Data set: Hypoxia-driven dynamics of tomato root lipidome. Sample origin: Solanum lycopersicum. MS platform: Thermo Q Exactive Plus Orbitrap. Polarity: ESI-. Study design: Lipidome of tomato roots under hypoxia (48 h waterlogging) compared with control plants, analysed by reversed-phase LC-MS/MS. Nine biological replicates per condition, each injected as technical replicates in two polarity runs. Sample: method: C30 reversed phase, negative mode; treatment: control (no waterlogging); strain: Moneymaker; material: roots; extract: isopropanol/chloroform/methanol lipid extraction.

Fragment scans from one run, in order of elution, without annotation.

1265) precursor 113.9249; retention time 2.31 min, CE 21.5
65.9460 1
68.9943 16
69.9976 14
97.9299 11
102.0283 1
113.9249 100

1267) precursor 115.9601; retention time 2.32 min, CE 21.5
99.9243 100
115.9629 6

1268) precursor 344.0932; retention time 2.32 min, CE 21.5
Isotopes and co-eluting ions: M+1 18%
99.9243 58
100.9326 13
115.9192 26
144.9224 49
147.9205 16
148.9181 15
149.9357 55
183.8974 14
193.9258 29
214.9791 13
257.0838 15
296.0931 13
299.0958 100
326.3474 12

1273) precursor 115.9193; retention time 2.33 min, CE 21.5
71.1566 1
99.9243 10
115.9193 100

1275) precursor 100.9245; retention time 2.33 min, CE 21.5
83.9292 1
100.9245 100

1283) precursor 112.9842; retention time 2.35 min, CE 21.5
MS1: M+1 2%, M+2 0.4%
68.9942 100
112.9842 10

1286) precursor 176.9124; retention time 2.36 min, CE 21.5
84.0597 16
100.9324 29
104.8904 17
115.9195 100
162.0316 29

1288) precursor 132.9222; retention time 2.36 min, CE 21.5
69.0107 7
69.0149 5
100.9321 7
115.9193 100
116.9195 5
132.9222 19

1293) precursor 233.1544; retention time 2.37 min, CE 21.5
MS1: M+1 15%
59.0310 2
83.0485 2
202.1260 2
233.1543 100

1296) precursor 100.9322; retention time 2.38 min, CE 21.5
83.9295 1
100.9321 100

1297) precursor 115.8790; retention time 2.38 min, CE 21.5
99.9243 100
115.8777 6

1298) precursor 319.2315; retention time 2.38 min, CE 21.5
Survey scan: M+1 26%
70.0808 3
223.2030 3
240.8597 3
247.2455 3
287.7646 3
319.2311 100

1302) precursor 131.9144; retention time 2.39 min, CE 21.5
99.9243 22
100.9323 6
115.9193 100

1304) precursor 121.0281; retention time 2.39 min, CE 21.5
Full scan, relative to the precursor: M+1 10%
50.5449 3
70.3681 4
70.3740 27
73.5264 3
80.2308 4
81.4470 3
111.5185 3
121.0281 100

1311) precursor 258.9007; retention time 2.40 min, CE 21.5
99.9241 5
200.8582 100
213.9108 2

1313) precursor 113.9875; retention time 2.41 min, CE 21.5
68.9942 100
69.9976 84
97.9298 58
113.9873 19

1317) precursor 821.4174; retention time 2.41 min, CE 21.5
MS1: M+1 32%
59.0123 20
101.0593 27
115.0751 100
125.0230 19
129.0905 52
154.0806 9
403.1587 15
421.1723 24
456.1499 10
505.2264 17
519.2410 16
554.1798 10
588.0002 10
693.1289 11

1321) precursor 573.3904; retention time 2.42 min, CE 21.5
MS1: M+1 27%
51.0258 1
53.0832 1
57.0394 3
57.0423 5
64.0353 1
134.1132 2
184.0054 2
184.0391 1
195.1885 2
288.2925 49
513.3689 100

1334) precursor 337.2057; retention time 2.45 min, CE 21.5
51.2222 3
53.0309 3
55.6153 3
61.4503 3
69.1083 70
79.4038 3
91.2062 3
97.2655 6
101.7375 3
118.3427 3
137.7701 3
246.8247 3
255.3481 3
337.2055 100

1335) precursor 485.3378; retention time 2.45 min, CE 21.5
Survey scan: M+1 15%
180.2099 3
214.0481 3
288.2603 5
288.2927 100
359.7537 3
465.8907 3
485.3375 32

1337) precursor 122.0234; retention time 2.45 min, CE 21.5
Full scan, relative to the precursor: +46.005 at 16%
84.0006 11
94.0283 31
114.0796 12
122.0233 100

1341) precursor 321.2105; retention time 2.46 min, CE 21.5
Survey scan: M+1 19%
70.0685 11
134.1192 1
284.7045 1
309.0109 1
321.2103 100

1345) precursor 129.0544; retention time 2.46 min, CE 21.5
85.0277 41
97.9299 45
99.9243 100
108.9042 33
129.0544 59

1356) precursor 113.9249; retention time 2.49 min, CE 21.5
61.9484 1
68.9943 20
69.9976 19
97.9297 10
113.9249 100

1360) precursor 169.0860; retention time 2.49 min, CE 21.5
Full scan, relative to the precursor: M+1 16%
90.1189 7
125.0959 100
134.8936 12
169.0860 36

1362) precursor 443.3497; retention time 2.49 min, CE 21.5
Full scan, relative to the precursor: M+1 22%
65.3155 33
71.1348 97
71.1386 100
71.1420 33
71.6377 34
87.8161 39
102.0543 81
249.7410 35

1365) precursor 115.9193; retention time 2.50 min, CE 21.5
70.7589 2
99.9243 10
115.9193 100

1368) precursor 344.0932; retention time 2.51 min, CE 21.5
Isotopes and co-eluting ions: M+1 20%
76.8885 7
99.9244 47
100.9322 14
115.9192 34
144.9219 39
149.9359 25
193.9259 24
209.8692 11
299.0957 100

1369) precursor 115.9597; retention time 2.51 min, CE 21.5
99.9243 100
115.9579 5

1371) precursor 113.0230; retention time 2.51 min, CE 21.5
68.9524 3
68.9567 2
68.9942 100
